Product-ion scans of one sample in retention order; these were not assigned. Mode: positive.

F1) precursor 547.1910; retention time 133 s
big peaks: 337.1055 | small peaks: 112.9887 / 201.9223 / 211.0387 / 233.0710 / 234.0672 / 234.1503 / 283.0035 / 289.0688 / 333.2285 / 336.0305 / 338.1131 / 354.8696 / 378.8443 / 378.9429 / 405.9245 / 457.9766 / 499.2531

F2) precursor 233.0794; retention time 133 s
big peaks: 233.0815 | mid-size peaks: 84.9593 | small peaks: 100.9702 / 102.9732 / 105.0311 / 129.9521 / 130.9984 / 153.0185 / 162.9635 / 163.0272 / 178.9998 / 183.0194 / 188.0767 / 190.9634 / 193.0023 / 196.0793 / 204.0203 / 214.8973

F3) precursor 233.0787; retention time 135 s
big peaks: 233.0805 | mid-size peaks: 84.9610 / 125.9854 | small peaks: 100.9683 / 126.9952 / 143.9995 / 158.9811 / 162.0057 / 163.0338 / 174.9968 / 183.0191 / 186.9898 / 192.9995 / 194.0666 / 197.0213 / 197.1138 / 208.9693 / 211.0055

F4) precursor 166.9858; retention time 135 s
big peaks: 84.9607 | mid-size peaks: 91.0572 / 105.0329 | small peaks: 86.9604 / 88.9555 / 110.0565 / 120.0781 / 121.0975 / 122.0615 / 125.9903 / 136.9550 / 138.9879 / 139.0098 / 148.9413 / 152.0389 / 163.0560

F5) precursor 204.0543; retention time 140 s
big peaks: 84.9588 | mid-size peaks: 159.9727 / 169.0874 | small peaks: 97.0625 / 116.9709 / 117.9798 / 118.9415 / 118.9964 / 150.9908 / 161.0122 / 163.0069 / 163.0301 / 163.0951 / 165.0029 / 167.0030 / 169.0648 / 180.9891 / 186.9789

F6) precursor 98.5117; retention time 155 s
big peaks: 96.0093 | mid-size peaks: 81.0310 / 84.9537 / 87.0065 | small peaks: 81.0451

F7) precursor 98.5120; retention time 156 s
big peaks: 82.0647 / 87.0039 | mid-size peaks: 96.9140 | small peaks: 80.0502

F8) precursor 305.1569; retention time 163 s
big peaks: 305.1583 | mid-size peaks: 288.1784 | small peaks: 79.0544 / 82.0648 / 86.0956 / 119.0364 / 135.0426 / 147.0857 / 153.0901 / 187.1547 / 189.0068 / 193.0985 / 221.0103 / 233.0575 / 263.1482 / 268.1358 / 270.1705 / 286.1482

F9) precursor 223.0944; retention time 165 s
big peaks: 223.0956 | small peaks: 86.0952 / 98.0014 / 118.9168 / 121.0765 / 123.0849 / 124.0075 / 125.1094 / 132.0658 / 135.1220 / 136.1059 / 163.0240 / 166.1212 / 183.0654 / 197.0131 / 198.9994 / 204.1404 / 207.1513

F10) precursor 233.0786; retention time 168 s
big peaks: 233.0808 | mid-size peaks: 102.0630 / 138.9896 | small peaks: 82.0514 / 83.0667 / 86.0953 / 105.0354 / 133.0351 / 148.0357 / 148.1069 / 175.0803 / 177.0020 / 181.1018 / 194.9991 / 205.0113 / 215.0941 / 219.0305 / 222.0594

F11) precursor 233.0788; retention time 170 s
big peaks: 84.9591 / 111.0807 / 125.0746 / 125.0989 / 133.1011 / 143.1084 / 145.0643 / 174.0929 / 214.1399 / 217.1422 | mid-size peaks: 106.0656 / 121.0652 / 123.0927 / 126.0502 / 129.0753 / 148.1168 / 153.0935 / 224.1514

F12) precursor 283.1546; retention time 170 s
big peaks: 172.0603 / 283.1509 | mid-size peaks: 144.0649 / 240.1620 / 265.1421 | small peaks: 105.0407 / 110.0615 / 121.0755 / 128.0678 / 139.1202 / 142.0856 / 175.1082 / 246.1539 / 259.0261 / 265.1882 / 266.1390 / 281.1364 / 281.1813

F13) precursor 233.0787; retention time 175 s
big peaks: 233.0795 | small peaks: 111.0350 / 122.0812 / 125.0944 / 131.0009 / 131.0573 / 137.0511 / 144.0880 / 151.0666 / 167.0303 / 171.1547 / 179.1102 / 189.1353 / 197.0578 / 204.0786 / 207.0467 / 209.0471 / 214.1750

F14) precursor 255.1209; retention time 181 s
big peaks: 255.1208 | mid-size peaks: 94.0602 / 95.0478 / 107.0879 / 117.0744 / 137.0938 / 148.0482 / 171.1005 / 172.0729 / 189.1108 / 193.1251 / 194.0802 / 209.0478 / 210.1722 / 222.0734 / 236.1711 / 243.0995 / 245.0625

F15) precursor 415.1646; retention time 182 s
big peaks: 245.0707 / 263.0794 / 415.1660 | mid-size peaks: 121.0634 / 171.0346 / 209.0468 / 227.0592 / 413.2621 | small peaks: 86.0963 / 105.0330 / 153.0210 / 165.0188 / 201.0474 / 228.0665 / 231.1506 / 246.0709 / 264.1776 / 323.7054

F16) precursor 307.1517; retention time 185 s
big peaks: 307.1544 | mid-size peaks: 107.0479 / 120.0653 / 153.0023 / 177.0289 / 273.1725 / 288.1960 | small peaks: 91.0529 / 97.0295 / 97.0631 / 121.0658 / 124.0732 / 167.0153 / 203.0646 / 218.1430 / 243.1509 / 263.0601 / 285.0686

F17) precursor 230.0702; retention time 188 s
big peaks: 105.0332 | mid-size peaks: 149.0598 / 150.0628 / 160.9902 / 179.0014 / 215.0233 / 230.0699 | small peaks: 77.0383 / 95.0491 / 106.0366 / 145.0179 / 163.0288 / 180.0039 / 181.0365 / 197.0129 / 198.0140 / 207.0523 / 225.0632

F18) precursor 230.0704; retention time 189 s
big peaks: 105.0328 | mid-size peaks: 106.0367 / 149.0620 / 150.0633 / 207.0530 / 215.0230 / 230.0707 | small peaks: 77.0372 / 95.0491 / 117.0023 / 160.9904 / 163.0282 / 179.0010 / 197.0138 / 201.0031 / 211.0602 / 212.1005 / 225.0634

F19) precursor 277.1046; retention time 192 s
big peaks: 277.1037 | mid-size peaks: 95.0508 / 97.0633 / 101.0594 / 106.0672 / 119.0861 / 149.0585 / 170.0531 / 260.2022 / 261.2010 | small peaks: 99.0444 / 120.0821 / 121.1040 / 177.0433 / 179.0031 / 183.0996 / 183.9829 / 223.0938

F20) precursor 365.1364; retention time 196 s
big peaks: 365.1383 | small peaks: 98.0646 / 99.0450 / 105.0322 / 107.0862 / 119.0797 / 121.0638 / 151.1239 / 209.0282 / 217.1429 / 243.0965 / 265.1444 / 275.2076 / 291.1591 / 293.2178 / 337.6778 / 349.2507 / 363.2282

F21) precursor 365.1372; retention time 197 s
big peaks: 365.1392 | mid-size peaks: 105.0348 / 135.1032 / 303.2019 / 363.1758 / 363.2229 | small peaks: 95.0849 / 122.0955 / 175.0887 / 177.1346 / 178.0769 / 193.1650 / 254.1344 / 293.2093 / 294.2113 / 346.2395 / 349.2584 / 363.2632

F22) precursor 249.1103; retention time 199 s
big peaks: 249.1117 | small peaks: 81.0702 / 94.0608 / 95.0851 / 101.0540 / 106.0764 / 114.9465 / 115.0792 / 120.9911 / 131.0515 / 147.0786 / 161.0603 / 168.0725 / 195.0599 / 220.1425 / 230.1059 / 231.1099 / 246.1589

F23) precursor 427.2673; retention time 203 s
big peaks: 427.2690 | mid-size peaks: 255.0888 / 291.1100 / 425.2162 | small peaks: 95.0826 / 136.0600 / 143.1107 / 159.1121 / 185.0833 / 199.0680 / 217.0815 / 217.1314 / 240.1542 / 243.0908 / 273.1064 / 299.1522 / 425.1668 / 425.2508

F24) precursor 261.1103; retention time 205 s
big peaks: 261.1098 | mid-size peaks: 149.0113 | small peaks: 83.0855 / 116.0018 / 116.9847 / 131.0048 / 131.0847 / 133.0190 / 148.9355 / 158.0954 / 171.0138 / 171.1078 / 173.0099 / 192.0869 / 193.0188 / 200.0975 / 219.0919 / 224.1007

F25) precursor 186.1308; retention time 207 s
big peaks: 163.1148 | mid-size peaks: 75.0265 / 83.0850 / 145.1059 / 181.1257 | small peaks: 77.0373 / 78.0039 / 108.0859 / 120.0407 / 125.0980 / 127.0904 / 128.1059 / 149.0058 / 157.0888 / 162.0341 / 167.0827 / 169.0351 / 171.0353

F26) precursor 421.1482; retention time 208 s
big peaks: 421.1472 | mid-size peaks: 213.1130 / 227.1287 / 245.1354 / 401.2170 | small peaks: 83.0845 / 107.0854 / 111.0816 / 119.0844 / 121.0616 / 125.0996 / 157.0891 / 171.1066 / 189.1126 / 231.1260 / 402.2201 / 419.2148 / 419.2442

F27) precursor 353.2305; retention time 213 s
big peaks: 353.2326 | small peaks: 93.0671 / 95.0853 / 105.0677 / 107.0841 / 112.9893 / 113.0942 / 125.0618 / 131.0841 / 145.1002 / 151.1122 / 157.0974 / 172.1192 / 183.1165 / 287.1978 / 288.1721 / 293.1719 / 351.2144

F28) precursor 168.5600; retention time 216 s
big peaks: 105.0325 | mid-size peaks: 99.0402 / 133.0161 / 157.0503 / 165.9959 | small peaks: 81.0708 / 84.9575 / 112.9909 / 114.9993 / 117.0895 / 124.9949 / 130.9791 / 131.0027 / 140.0724 / 151.0270 / 151.0795 / 151.0947 / 152.1174

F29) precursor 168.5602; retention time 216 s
big peaks: 105.0336 | mid-size peaks: 77.0377 / 166.0629 | small peaks: 78.0405 / 110.9764 / 112.9912 / 113.0645 / 114.0246 / 115.0067 / 117.0906 / 121.0629 / 130.9990 / 133.0155 / 143.8340 / 146.9707 / 148.0462 / 149.0132 / 157.0532

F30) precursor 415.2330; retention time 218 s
big peaks: 125.0967 / 189.1131 / 415.2360 | mid-size peaks: 79.0536 / 83.0843 / 93.0693 / 97.1014 / 149.0620 / 171.1040 / 197.0138 / 205.0876 / 225.0790 / 227.1268 / 283.0774 / 413.2321 | small peaks: 143.1051 / 247.0728 / 362.1552

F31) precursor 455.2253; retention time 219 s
big peaks: 455.2237 | small peaks: 86.0971 / 115.0738 / 129.0691 / 133.1017 / 169.0832 / 171.0852 / 173.1026 / 211.0911 / 220.0327 / 260.1615 / 275.2099 / 289.1853 / 355.2652 / 434.2718 / 453.2191 / 453.2511 / 453.2867

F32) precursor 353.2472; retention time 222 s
big peaks: 143.0849 / 245.1566 / 291.1128 / 335.2313 / 351.2137 | mid-size peaks: 105.0707 / 110.1054 / 133.0949 / 149.0906 / 155.0866 / 181.1019 / 185.1343 / 209.1359 / 235.1471 / 246.1547 / 253.1590 / 272.1758 / 317.2229

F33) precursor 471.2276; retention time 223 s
big peaks: 273.1023 / 291.1133 / 471.2277 | mid-size peaks: 171.0312 / 209.0492 / 227.0593 / 245.0708 / 255.0916 | small peaks: 153.0225 / 165.0224 / 179.0388 / 183.0305 / 189.0434 / 191.0374 / 197.0499 / 263.0798 / 274.1064 / 292.1146

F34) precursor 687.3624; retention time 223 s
big peaks: 471.2278 | mid-size peaks: 209.0489 / 227.0591 / 255.0911 / 273.1007 / 291.1118 / 472.2301 | small peaks: 153.0226 / 171.0337 / 189.0421 / 191.0384 / 245.0708 / 256.0941 / 263.0800 / 274.1042 / 292.1164 / 473.2323

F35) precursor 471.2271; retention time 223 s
big peaks: 227.0596 / 273.1011 / 291.1118 / 471.2281 | mid-size peaks: 171.0325 / 209.0502 / 245.0709 / 255.0894 | small peaks: 153.0217 / 183.0333 / 189.0431 / 191.0403 / 201.0471 / 228.0620 / 256.0911 / 261.1133 / 263.0818 / 292.1196

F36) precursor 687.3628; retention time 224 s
big peaks: 291.1110 / 471.2265 | mid-size peaks: 209.0482 / 227.0573 / 245.0688 / 255.0911 / 273.1033 / 472.2319 | small peaks: 153.0200 / 171.0325 / 256.0930 / 274.1038 / 292.1158 / 471.1664 / 473.2314

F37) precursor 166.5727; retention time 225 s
big peaks: 84.9602 | mid-size peaks: 92.0564 / 107.0461 / 108.0575 / 111.9846 / 120.0848 / 130.0453 / 143.9970 / 147.1037 / 152.0633 / 153.0547 / 153.1164 / 155.0636 | small peaks: 77.0404 / 107.0838 / 124.0843 / 150.0957 / 157.0110

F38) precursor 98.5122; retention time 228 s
big peaks: 77.9979 / 87.0029 / 96.0076

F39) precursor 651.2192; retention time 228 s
big peaks: 337.1063 | mid-size peaks: 338.1137 | small peaks: 83.0512 / 123.0446 / 148.0489 / 155.1015 / 215.0891 / 231.0502 / 335.2117 / 338.2368 / 339.1129 / 341.1746 / 365.1421 / 370.2409 / 407.0656 / 469.2421 / 630.2927 / 649.4212

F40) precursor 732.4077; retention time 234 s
big peaks: 732.4059 | mid-size peaks: 222.1857 | small peaks: 178.0821 / 187.1121 / 218.0991 / 238.9973 / 255.0947 / 273.1072 / 323.0755 / 354.2090 / 369.1688 / 409.1607 / 410.1684 / 422.1956 / 544.1151 / 606.2003 / 623.7612 / 729.4174

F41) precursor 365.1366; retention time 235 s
big peaks: 365.1332 | small peaks: 81.0687 / 95.0826 / 107.0863 / 109.0759 / 123.0800 / 135.0886 / 144.0671 / 155.0394 / 181.0765 / 211.1484 / 227.0960 / 239.0656 / 243.0989 / 277.0963 / 318.2212 / 322.2066 / 363.2634

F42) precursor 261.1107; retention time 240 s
big peaks: 261.1115 | mid-size peaks: 208.1036 | small peaks: 81.0762 / 94.0775 / 113.0603 / 138.0392 / 149.0163 / 161.0001 / 163.1149 / 168.0009 / 192.0561 / 218.9732 / 220.9018 / 227.1309 / 230.1221

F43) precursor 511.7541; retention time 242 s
big peaks: 500.2445 / 500.7502 / 509.3422 | mid-size peaks: 107.0856 / 117.0714 / 123.0760 / 157.0750 / 159.0878 / 202.1600 / 220.9612 / 222.0671 / 241.0914 / 279.0864 / 280.0623 / 316.2256 / 362.6957 / 380.1556 / 509.3167

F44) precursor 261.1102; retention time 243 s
big peaks: 261.1115 | small peaks: 85.1015 / 93.0762 / 113.0591 / 117.0721 / 121.0672 / 123.1142 / 125.0365 / 130.0455 / 140.0096 / 151.0030 / 163.0760 / 170.9975 / 184.0717 / 203.0976 / 215.0206 / 224.1091 / 245.0706

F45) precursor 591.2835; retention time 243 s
big peaks: 146.0605 | mid-size peaks: 124.1158 / 136.0766 / 180.1022 / 208.1339 / 223.0764 / 236.1087 / 245.1380 / 250.1428 / 255.1528 / 303.1673 / 317.2194 / 337.1110 / 339.1425 / 384.1585 / 553.3284 / 588.3902 / 589.4130

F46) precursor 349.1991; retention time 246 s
big peaks: 349.2029 | small peaks: 129.0531 / 135.1187 / 149.0930 / 155.0614 / 161.0409 / 170.0408 / 171.0480 / 173.0632 / 194.1191 / 205.1653 / 209.0429 / 230.8904 / 269.0635 / 278.1381 / 295.0434 / 325.0696 / 347.1770

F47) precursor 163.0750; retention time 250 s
big peaks: 105.0310 / 163.0775 | mid-size peaks: 82.0365 / 109.0488 / 137.0578 / 145.0679 | small peaks: 80.9174 / 84.9583 / 127.0053 / 139.0061

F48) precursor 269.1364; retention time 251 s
big peaks: 269.1389 | small peaks: 79.0583 / 83.0841 / 121.0651 / 140.0459 / 164.0743 / 170.1236 / 177.1278 / 177.1665 / 182.1050 / 183.0301 / 203.0671 / 205.0508 / 206.1062 / 223.0656 / 225.1312 / 237.2189 / 259.1360

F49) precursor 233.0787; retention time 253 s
big peaks: 233.0807 | mid-size peaks: 131.0036 | small peaks: 91.0532 / 99.9848 / 104.9727 / 120.9959 / 155.1166 / 157.0683 / 168.0677 / 174.1358 / 175.0281 / 188.0921 / 190.0471 / 197.1223 / 204.9919 / 209.0061 / 215.0214 / 217.0083

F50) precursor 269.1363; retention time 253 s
big peaks: 269.1331 | mid-size peaks: 105.0377 | small peaks: 86.0678 / 105.0706 / 111.0145 / 119.0477 / 131.0845 / 139.0167 / 153.0886 / 161.1355 / 171.0670 / 189.0394 / 192.9870 / 195.0409 / 195.1497 / 242.0737 / 245.0486 / 253.1492

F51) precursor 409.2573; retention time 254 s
big peaks: 409.2581 | small peaks: 111.0827 / 120.0764 / 121.0632 / 131.0745 / 136.1109 / 159.1212 / 160.1243 / 161.1373 / 162.1102 / 164.1107 / 203.1124 / 214.0919 / 221.1763 / 246.0626 / 261.1435 / 349.1765 / 407.2079

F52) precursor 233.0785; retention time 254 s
big peaks: 233.0808 | small peaks: 84.9605 / 105.0329 / 109.0905 / 109.1056 / 121.0643 / 133.9725 / 144.0069 / 147.0801 / 151.0777 / 158.1015 / 159.0782 / 160.1088 / 166.9508 / 181.0172 / 194.1125 / 194.7759 / 231.0933

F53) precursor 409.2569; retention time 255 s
big peaks: 409.2572 | mid-size peaks: 348.9907 | small peaks: 80.9464 / 83.0481 / 114.9283 / 126.0656 / 141.0232 / 153.0965 / 176.1391 / 179.0021 / 190.1133 / 196.9920 / 266.9781 / 273.1002 / 327.2356 / 335.2191 / 377.2334 / 407.2561

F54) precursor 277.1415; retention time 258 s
big peaks: 277.1437 | small peaks: 77.0134 / 81.0734 / 103.0567 / 106.0331 / 121.1029 / 123.1159 / 134.1096 / 145.0509 / 145.0998 / 149.1331 / 155.1077 / 159.1142 / 187.0322 / 206.1060 / 212.9757 / 213.0876 / 260.2164

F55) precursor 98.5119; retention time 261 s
big peaks: 85.0214 / 87.0063 / 96.0106

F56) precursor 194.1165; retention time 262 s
big peaks: 194.1186 | mid-size peaks: 151.0629 | small peaks: 91.0556 / 93.0702 / 98.0663 / 117.9962 / 123.0883 / 134.0618 / 134.8742 / 135.0449 / 140.9536 / 149.1366 / 149.9477 / 166.0873 / 179.0937 / 182.0462 / 192.0047 / 192.0968

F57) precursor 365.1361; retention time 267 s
big peaks: 365.1385 | small peaks: 77.0038 / 99.0827 / 109.1040 / 110.0690 / 110.9778 / 118.0688 / 118.1487 / 119.0479 / 153.0901 / 188.1440 / 197.0145 / 212.0168 / 231.1433 / 291.1314 / 307.2318 / 313.1775 / 363.1743

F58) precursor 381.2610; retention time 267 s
big peaks: 381.2609 | small peaks: 96.0897 / 105.0370 / 126.0532 / 158.9303 / 165.0146 / 176.9933 / 187.0726 / 197.0829 / 213.1557 / 221.0976 / 264.8463 / 271.0836 / 296.0867 / 317.1912 / 321.2460 / 339.7540 / 379.2443

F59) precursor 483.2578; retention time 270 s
big peaks: 483.2592 | mid-size peaks: 87.1010 / 122.0342 / 145.0847 / 237.1511 / 253.1426 / 295.1237 / 331.1260 / 353.1602 / 369.1989 / 425.7985 / 429.2536 / 467.3169 / 481.2458 | small peaks: 197.9990 / 340.1555 / 480.2755 / 480.4193

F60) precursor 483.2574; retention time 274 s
big peaks: 483.2617 | small peaks: 77.0382 / 80.0479 / 87.0464 / 135.1255 / 140.0728 / 151.0742 / 198.1313 / 211.0598 / 335.3155 / 349.1632 / 353.2072 / 354.1438 / 365.2467 / 385.2334 / 411.2011 / 436.3229 / 480.2562

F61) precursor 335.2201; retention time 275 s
big peaks: 335.2204 | small peaks: 105.0312 / 133.0655 / 135.0790 / 135.1162 / 149.0610 / 150.0639 / 160.9915 / 166.1270 / 175.0751 / 179.1088 / 195.0562 / 199.0965 / 277.2154 / 307.1755 / 315.1983 / 319.2227 / 333.2077

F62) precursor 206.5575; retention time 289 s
big peaks: 105.0343 | mid-size peaks: 106.0356 / 160.9900 / 179.0044 | small peaks: 84.9589 / 117.0023 / 127.9706 / 131.0892 / 143.9942 / 147.9921 / 156.0948 / 166.0999 / 177.0106 / 178.1129 / 188.8168 / 189.9582 / 197.0106 / 203.0299

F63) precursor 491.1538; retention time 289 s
big peaks: 105.0345 / 334.0965 | mid-size peaks: 149.0589 / 160.9905 / 197.0119 | small peaks: 85.0292 / 104.1076 / 117.0027 / 118.0896 / 127.1127 / 179.0042 / 184.0744 / 215.0223 / 223.0258 / 335.1042 / 336.1003 / 337.1027 / 489.3094

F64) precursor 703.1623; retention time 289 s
big peaks: 407.0592 | mid-size peaks: 149.0596 / 160.9900 / 179.0009 / 197.0090 / 389.0459 / 393.2695 / 408.0643 / 409.0582 | small peaks: 156.0788 / 215.0266 / 285.0594 / 337.1055 / 386.2548 / 391.2144 / 664.3129 / 701.3737 / 701.4277

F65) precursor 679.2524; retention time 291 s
big peaks: 337.1041 / 365.1356 | mid-size peaks: 366.1391 | small peaks: 139.1167 / 160.9959 / 166.0473 / 338.1161 / 363.2111 / 364.2805 / 365.1919 / 393.2660 / 415.2856 / 495.2574 / 519.7067 / 607.4880 / 619.2384 / 621.2190 / 677.0609

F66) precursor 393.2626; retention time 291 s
big peaks: 393.2614 | small peaks: 85.0271 / 123.0425 / 136.9733 / 149.0226 / 149.0726 / 149.1357 / 159.1167 / 181.0230 / 213.1577 / 275.1418 / 287.0735 / 290.1794 / 291.6844 / 328.3093 / 348.2652 / 351.9705 / 363.1819

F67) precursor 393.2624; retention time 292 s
big peaks: 393.2651 | small peaks: 107.0853 / 117.0692 / 135.0863 / 138.1230 / 149.0230 / 196.0436 / 197.0090 / 215.0024 / 215.1138 / 220.1292 / 233.0767 / 246.2273 / 277.0871 / 337.0995 / 349.3022 / 373.2346 / 391.1673

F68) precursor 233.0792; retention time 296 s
big peaks: 233.0822 | mid-size peaks: 95.0831 | small peaks: 84.9595 / 99.0800 / 105.0355 / 122.0673 / 130.9979 / 160.9870 / 162.9396 / 178.9969 / 182.0459 / 185.0159 / 197.0548 / 209.0639 / 217.1929 / 222.1216

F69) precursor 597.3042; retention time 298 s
big peaks: 337.2744 | mid-size peaks: 338.2746 | small peaks: 79.0531 / 81.0336 / 98.9840 / 104.1049 / 109.0990 / 119.0832 / 145.0515 / 147.1158 / 149.0612 / 155.0087 / 173.0174 / 263.2399 / 317.0635 / 335.0679 / 559.3524 / 595.4222

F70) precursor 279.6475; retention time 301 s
big peaks: 81.0686 / 104.1055 / 112.9918 / 118.9215 / 124.9996 / 136.9337 / 162.9478 / 180.9578 / 184.0710 | mid-size peaks: 86.0944 / 91.0552 / 109.0996 / 131.0023 / 154.9422 / 198.9669 / 224.0878 / 240.1006 / 271.1391

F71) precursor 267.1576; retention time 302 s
big peaks: 81.0698 / 97.1004 / 123.1150 / 222.1660 / 237.0932 / 251.2043 | mid-size peaks: 99.0440 / 101.0608 / 109.0601 / 117.0682 / 131.0816 / 136.0872 / 141.0638 / 141.0909 / 155.1377 / 181.1030 / 201.1445 / 231.1208

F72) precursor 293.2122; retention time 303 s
big peaks: 293.2129 | small peaks: 84.0882 / 96.0816 / 107.9796 / 117.0693 / 121.0593 / 125.0942 / 131.0961 / 137.0564 / 193.1119 / 236.0916 / 249.0177 / 249.0452 / 249.2196 / 259.2028 / 264.1701 / 274.1823 / 284.0985

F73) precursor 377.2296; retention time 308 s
big peaks: 377.2313 | small peaks: 81.0333 / 81.0711 / 126.1027 / 141.0715 / 149.0593 / 150.0870 / 196.0771 / 203.1414 / 213.1042 / 225.1422 / 257.2131 / 303.0160 / 307.1157 / 334.1111 / 341.2400 / 349.2266 / 375.2133

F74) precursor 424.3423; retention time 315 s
big peaks: 424.3465 | mid-size peaks: 85.0274 | small peaks: 83.0829 / 86.0314 / 95.0851 / 104.1060 / 118.9230 / 119.0847 / 153.0229 / 158.1248 / 173.1311 / 179.0891 / 210.9686 / 237.1488 / 317.1508 / 335.1863 / 354.1870 / 369.2385

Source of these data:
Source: Homo sapiens
Acquired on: maXis
Preparation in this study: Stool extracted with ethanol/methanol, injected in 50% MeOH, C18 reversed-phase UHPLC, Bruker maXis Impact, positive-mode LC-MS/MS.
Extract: ethanol extraction
Recent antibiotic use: <1 week
Material: stool
Data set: CMI - UVA Fecal Metabolomics 10.11.2018
